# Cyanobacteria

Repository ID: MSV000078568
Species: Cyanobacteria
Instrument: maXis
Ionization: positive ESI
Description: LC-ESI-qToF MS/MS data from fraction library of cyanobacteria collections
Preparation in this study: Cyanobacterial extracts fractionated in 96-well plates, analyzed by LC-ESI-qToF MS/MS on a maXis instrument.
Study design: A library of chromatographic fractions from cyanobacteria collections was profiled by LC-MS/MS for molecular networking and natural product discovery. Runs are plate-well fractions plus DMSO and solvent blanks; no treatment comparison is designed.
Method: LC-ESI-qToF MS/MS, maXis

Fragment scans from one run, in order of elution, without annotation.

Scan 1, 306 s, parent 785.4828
MAJOR, 25-100%: 404.2415 | MODERATE, 5-25%: 407.2580, 406.2560, 405.2439, 402.2264 | MINOR, 0-5%: 403.2284, 222.1101, 166.0844

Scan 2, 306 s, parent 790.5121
MAJOR, 25-100%: 406.2556, 405.2439, 404.2414 | MODERATE, 5-25%: 407.2605, 388.2493 | MINOR, 0-5%: 420.2270, 408.2572, 406.3995, 390.2651, 263.1663, 250.1017, 223.1130, 221.1021, 166.0851

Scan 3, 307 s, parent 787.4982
MAJOR, 25-100%: 406.2558, 404.2407 | MODERATE, 5-25%: 407.2586, 405.2436, 388.2464 | MINOR, 0-5%: 402.2230, 222.1103, 166.0835

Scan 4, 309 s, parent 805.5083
MAJOR, 25-100%: 422.2507, 406.2553, 404.2408, 250.1036 | MODERATE, 5-25%: 805.5202, 408.2610, 407.2587, 405.2446, 388.2447, 306.1304, 251.1103, 222.1100, 166.0842 | MINOR, 0-5%: 423.2518, 421.2364, 420.2293, 402.2253, 307.1344, 283.1044, 268.1162, 253.0943, 252.1158, 234.1101, 229.1195, 228.1270, 221.1027, 205.1187, 167.0891, 165.0731, 154.0862, 151.0590, 144.1036

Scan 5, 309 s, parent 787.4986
MAJOR, 25-100%: 406.2552, 404.2412 | MODERATE, 5-25%: 407.2587, 405.2423 | MINOR, 0-5%: 408.2622, 388.2448, 222.1100, 166.0852

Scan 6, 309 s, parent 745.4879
MAJOR, 25-100%: 406.2539, 404.2416, 362.2294 | MODERATE, 5-25%: 436.2667, 422.2493, 408.2623, 407.2574, 405.2387, 388.2498, 363.2348, 306.1291, 222.1115, 166.0833, 164.0661 | MINOR, 0-5%: 742.3512, 634.5970, 631.3522, 528.3164, 493.2629, 492.2636, 447.1733, 436.2183, 429.2667, 406.1918, 402.8531, 382.1377, 333.2026, 331.1506, 323.0825, 316.2219, 251.1097, 250.1047, 213.1862, 205.0927, 194.0767, 189.0689

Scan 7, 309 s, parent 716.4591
MAJOR, 25-100%: 406.2553, 404.2389 | MODERATE, 5-25%: 422.2483, 408.2615, 407.2571, 405.2428, 388.2483, 306.1341, 253.0967, 250.1056, 222.1076, 166.0811, 154.0833 | MINOR, 0-5%: 696.4123, 592.7141, 535.9517, 423.2844, 406.3241, 402.2305, 389.2471, 385.2098, 376.2196, 355.1889, 333.2083, 333.1822, 327.1629, 318.2385, 275.2125, 260.1404, 251.1084, 232.9767, 228.1187, 223.1153, 208.0965, 164.1191, 164.0656

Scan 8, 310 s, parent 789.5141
MAJOR, 25-100%: 406.2553, 404.2391 | MODERATE, 5-25%: 407.2589, 405.2434, 388.2443 | MINOR, 0-5%: 408.2628, 402.2235, 250.1059, 222.1107, 166.0832

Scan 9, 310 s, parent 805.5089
MAJOR, 25-100%: 406.2552, 404.2397 | MODERATE, 5-25%: 423.2510, 422.2492, 407.2557, 405.2403, 388.2445, 306.1314, 251.1109, 250.1039, 166.0835 | MINOR, 0-5%: 805.5158, 420.2351, 408.2697, 403.2358, 402.2341, 222.1070, 221.1003, 164.0698, 154.0878, 151.0593

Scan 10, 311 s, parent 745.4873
MAJOR, 25-100%: 407.2598, 406.2541, 404.2383, 362.2291 | MODERATE, 5-25%: 422.2427, 408.2657, 405.2395, 364.2425, 364.2326, 363.2354, 250.1046, 222.1098, 194.0787, 166.0831 | MINOR, 0-5%: 671.3334, 647.0462, 483.1602, 436.2629, 403.9720, 389.2679, 389.2390, 388.2491, 376.3776, 363.4281, 360.1534, 347.2141, 325.1729, 273.9919, 263.1536, 251.1146, 226.9492, 194.1018, 177.9853, 164.1113, 158.9736, 142.0893

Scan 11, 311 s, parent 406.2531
MAJOR, 25-100%: 406.2570, 404.2415 | MINOR, 0-5%: 403.2528, 403.2224, 388.2424, 385.2361, 376.2083, 254.1379, 250.1102, 222.1091, 221.1035, 166.0829, 164.0681, 121.0468

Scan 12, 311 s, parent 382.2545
MAJOR, 25-100%: 366.2631, 144.1012 | MODERATE, 5-25%: 382.2576, 367.2674, 364.2484, 348.2524, 292.2263, 226.1086, 223.1691, 221.1529, 183.1385, 167.1423, 154.0850, 142.0865 | MINOR, 0-5%: 380.2434, 368.2719, 365.2466, 365.1419, 362.2302, 349.2664, 349.2290, 320.2225, 313.1725, 305.1745, 293.2305, 254.1454, 222.1589, 195.1730, 177.1636, 175.1475, 168.1468, 145.1014, 144.1266, 127.1158, 111.0440, 98.0945

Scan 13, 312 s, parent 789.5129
MAJOR, 25-100%: 407.2590, 406.2566, 404.2404 | MODERATE, 5-25%: 408.2643, 405.2431, 388.2473 | MINOR, 0-5%: 404.3026, 402.2296, 393.2281, 390.2629, 389.2556, 222.1090, 166.0843, 164.0657

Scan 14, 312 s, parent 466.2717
MAJOR, 25-100%: 306.1311 | MODERATE, 5-25%: 450.1994, 441.2421, 440.2852, 438.2177, 426.1634, 422.2237, 388.2493, 357.1311, 350.6611, 347.1924, 337.1637, 308.1410, 307.1384, 299.2205, 292.1906, 264.0685, 258.1157, 257.1094, 254.1310, 250.1111, 228.0620, 226.0390, 223.1163, 221.1226, 212.0594, 204.0765, 169.9868, 166.0815, 154.0143 | MINOR, 0-5%: 424.1928, 405.8952, 391.2139, 372.2387, 333.6644, 292.1124

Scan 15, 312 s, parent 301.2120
MAJOR, 25-100%: 301.2152 | MODERATE, 5-25%: 299.1895, 284.1961, 283.2079, 265.1984, 255.1832, 241.2054, 237.1603, 233.1562, 220.9284, 219.1677, 216.0145, 200.1125, 199.1170, 196.1400, 188.1151, 187.1514, 182.0526, 173.1254, 172.1239, 166.0935, 165.0742, 163.1110, 161.0976, 159.1154, 159.0818, 157.1348, 156.0911, 155.0832, 145.1010, 143.0877, 133.0999, 127.0754, 123.0932, 121.1007, 117.0687

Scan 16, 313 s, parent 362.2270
MAJOR, 25-100%: 362.2319 | MODERATE, 5-25%: 194.0762, 152.0664 | MINOR, 0-5%: 360.2320, 359.2335, 348.2730, 341.1348, 337.1021, 336.7221, 331.2117, 325.1436, 322.0894, 321.1436, 312.0283, 309.2395, 300.8986, 295.1311, 276.9394, 276.1682, 273.0875, 264.0689, 262.0964, 253.1899, 251.0977, 250.1033, 233.8865, 226.0154, 210.0597, 207.0703, 196.0818, 183.0345, 176.0634, 173.0237, 168.0335, 162.0606, 142.0897

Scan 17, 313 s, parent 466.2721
MAJOR, 25-100%: 306.1319 | MODERATE, 5-25%: 466.2784, 419.2139, 406.2574, 307.1349, 305.7042, 290.7096, 250.0998, 226.0770, 150.0585 | MINOR, 0-5%: 432.0515, 423.2477, 421.3417, 408.2972, 408.2691, 401.3039, 390.2663, 377.7237, 376.2089, 360.0639, 327.2285, 325.1794, 302.0196, 294.1433, 285.7896, 272.0656, 259.1180, 244.0889, 234.1136, 223.1045, 221.1023, 219.0708, 198.0487, 177.0763, 166.0848, 138.0196

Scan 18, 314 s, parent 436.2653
MAJOR, 25-100%: 436.2703, 307.1324, 306.1304 | MODERATE, 5-25%: 418.2531, 388.2439, 385.1910, 376.9620, 370.7354, 367.9966, 362.2501, 359.2108, 343.2028, 336.2548, 333.1778, 331.1598, 321.1434, 311.1956, 308.1325, 277.1215, 258.1544, 254.1376, 254.1027, 227.0999, 222.1078, 221.1022, 220.1001, 213.0472, 209.0282, 185.1326, 182.0583, 168.0851, 166.0893, 166.0579, 133.0977, 123.0426, 119.0899

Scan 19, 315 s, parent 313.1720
MAJOR, 25-100%: 293.2121 | MODERATE, 5-25%: 313.1712, 311.2341, 295.2175, 294.2152, 277.2076, 275.2018, 269.9227, 265.2150, 249.1649, 223.2114, 211.1340, 191.1467, 169.0153, 165.1247, 152.1160, 151.1125, 133.0998, 131.0870, 122.0973, 111.0463 | MINOR, 0-5%: 290.9064, 275.9333, 255.2112, 250.1366, 237.0383, 231.0975, 223.1384, 215.9212, 177.1398, 177.0233, 145.0948, 141.0926, 137.0579, 123.1177, 111.0882

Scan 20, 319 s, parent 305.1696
MAJOR, 25-100%: 305.1738, 303.1927 | MODERATE, 5-25%: 303.2766, 303.1346, 285.2146, 285.0836, 283.0608, 266.2534, 253.2280, 247.1365, 238.0139, 229.1050, 225.1128, 225.0232, 223.0956, 212.2375, 205.0362, 202.0236, 200.2537, 188.0281, 180.0471, 172.1165, 171.1178, 162.1443, 154.0862, 153.0380, 87.1142

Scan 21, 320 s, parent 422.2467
MAJOR, 25-100%: 283.1064, 250.1056, 166.0835 | MODERATE, 5-25%: 422.2525, 355.1845, 337.0401, 306.1325, 284.0994, 276.1187, 268.1171, 252.1121, 251.1125, 228.1236, 222.1110, 193.0725, 182.0826, 165.0746, 164.0668, 154.0893, 151.0598, 144.1040 | MINOR, 0-5%: 420.2700, 420.2154, 402.3231, 345.1527, 306.1848, 254.1220, 253.0855, 170.0780, 155.0937, 148.1459, 147.0819, 145.1021, 137.0626, 123.0670, 107.0126

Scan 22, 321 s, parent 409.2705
MAJOR, 25-100%: 409.2759, 407.2603, 406.2575, 333.1997, 250.1045 | MODERATE, 5-25%: 404.2176, 390.2626, 389.2527, 388.2521, 382.2399, 362.2200, 358.1648, 352.6998, 348.2620, 346.6815, 338.1628, 337.1714, 335.1355, 334.2057, 333.1526, 323.3589, 321.1580, 313.1721, 311.2063, 307.1677, 298.9973, 277.1151, 275.1208, 238.0815, 224.0480, 222.1187, 195.0715, 166.0846, 154.1258, 138.0618, 109.0233

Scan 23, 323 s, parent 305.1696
MAJOR, 25-100%: 305.1725 | MODERATE, 5-25%: 303.1920 | MINOR, 0-5%: 287.1632, 284.2968, 284.0720, 283.0966, 277.2084, 276.1607, 275.2059, 274.0842, 272.0943, 266.9610, 264.1231, 263.1277, 262.1697, 253.1638, 238.9997, 223.1781, 220.9270, 219.1143, 215.0324, 210.1196, 205.1324, 180.0839, 179.1077, 163.1540, 159.1243, 156.0337, 154.0783, 147.0742, 138.0192, 135.0817, 133.1042, 109.0998, 105.0734, 92.0662

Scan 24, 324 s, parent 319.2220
MAJOR, 25-100%: 319.2256, 317.2089, 301.2151 | MODERATE, 5-25%: 300.1969, 299.1997 | MINOR, 0-5%: 317.0121, 313.2125, 303.2336, 293.1545, 288.0250, 283.1978, 276.2143, 266.0518, 265.8181, 264.1334, 263.1284, 262.0866, 250.1134, 232.8890, 226.9078, 215.8948, 208.0997, 199.1453, 187.0331, 180.9614, 169.1084, 161.0966, 155.1478, 147.1179, 135.0774, 128.8926, 123.1000, 120.1281, 119.0876, 105.0675, 69.0057

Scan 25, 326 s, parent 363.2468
MAJOR, 25-100%: 363.2505, 361.2337 | MODERATE, 5-25%: 357.7188, 348.2526, 335.1446, 301.8745, 289.1034, 279.1598, 158.9667, 145.1010, 142.0851, 114.0531, 98.0937 | MINOR, 0-5%: 350.9190, 315.1900, 314.1908, 304.1924, 283.0205, 266.0683, 262.0385, 250.1020, 228.9544, 208.9938, 206.7726, 193.1553, 181.1062, 169.1163, 152.0668, 149.0922

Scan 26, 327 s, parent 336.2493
MAJOR, 25-100%: 336.2525, 334.2090 | MODERATE, 5-25%: 333.1980, 319.2357, 318.2409, 291.1937, 220.1316, 208.1340, 194.1159, 193.1575, 180.0995, 165.1121, 142.0867 | MINOR, 0-5%: 317.2123, 313.7002, 311.7854, 299.1311, 280.8504, 276.0719, 256.1211, 250.1049, 250.0230, 235.1053, 233.1463, 233.1137, 230.9399, 221.1575, 198.1606, 179.0361, 144.1017, 134.1075, 123.0835, 122.0708, 107.0516, 98.0945, 51.9838

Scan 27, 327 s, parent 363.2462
MAJOR, 25-100%: 363.2499, 361.2335 | MODERATE, 5-25%: 361.2810, 348.2590, 347.2556, 342.2371, 336.7254, 325.1683, 322.1591, 316.1939, 315.1966, 307.7499, 304.6676, 300.8858, 297.1653, 297.1070, 292.1363, 288.1967, 286.3380, 282.1937, 281.0947, 262.2250, 257.1287, 244.0948, 220.1205, 206.0489, 201.0710, 194.1354, 165.0896, 158.0818, 152.9737, 144.1062, 136.0065, 135.0774, 131.0865, 97.0987

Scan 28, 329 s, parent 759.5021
MAJOR, 25-100%: 406.2558, 404.2407, 376.2470 | MODERATE, 5-25%: 756.4745, 740.3088, 622.9989, 579.9961, 554.2135, 522.8141, 509.5649, 460.1857, 447.2874, 422.2527, 408.2685, 407.2621, 405.2448, 403.2251, 402.2262, 388.2396, 378.2534, 377.2524, 369.1884, 362.2383, 331.2185, 312.1650, 259.1325, 251.1131, 250.1065, 238.1031, 204.0936, 193.1024, 193.0692, 181.0524, 166.0790, 164.0678, 61.8912

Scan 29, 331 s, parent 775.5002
MAJOR, 25-100%: 420.2720, 376.2463, 250.1059, 166.0831 | MODERATE, 5-25%: 577.0424, 548.2043, 534.5294, 488.5529, 450.2642, 426.2169, 425.1944, 424.2585, 423.1612, 422.2497, 421.2005, 418.2594, 417.2616, 406.2514, 404.2379, 390.2934, 390.2108, 388.2332, 378.2573, 377.2533, 375.2110, 269.1480, 268.1214, 251.1055, 228.1273, 213.1225, 177.1158, 165.0794, 164.0671, 157.8067, 154.0873, 144.1014

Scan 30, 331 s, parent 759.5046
MAJOR, 25-100%: 406.2552, 404.2403, 376.2440, 250.1015 | MODERATE, 5-25%: 757.4767, 739.4373, 614.7155, 610.2724, 472.9521, 467.2730, 447.5316, 440.1225, 421.2840, 411.1693, 408.2725, 407.2596, 405.2422, 401.2851, 395.1765, 390.2659, 389.2168, 388.1926, 387.0131, 377.2466, 376.9037, 375.1900, 357.1462, 355.1893, 337.1784, 333.1993, 268.1042, 259.1273, 245.0535, 223.1101, 222.1361, 197.1392
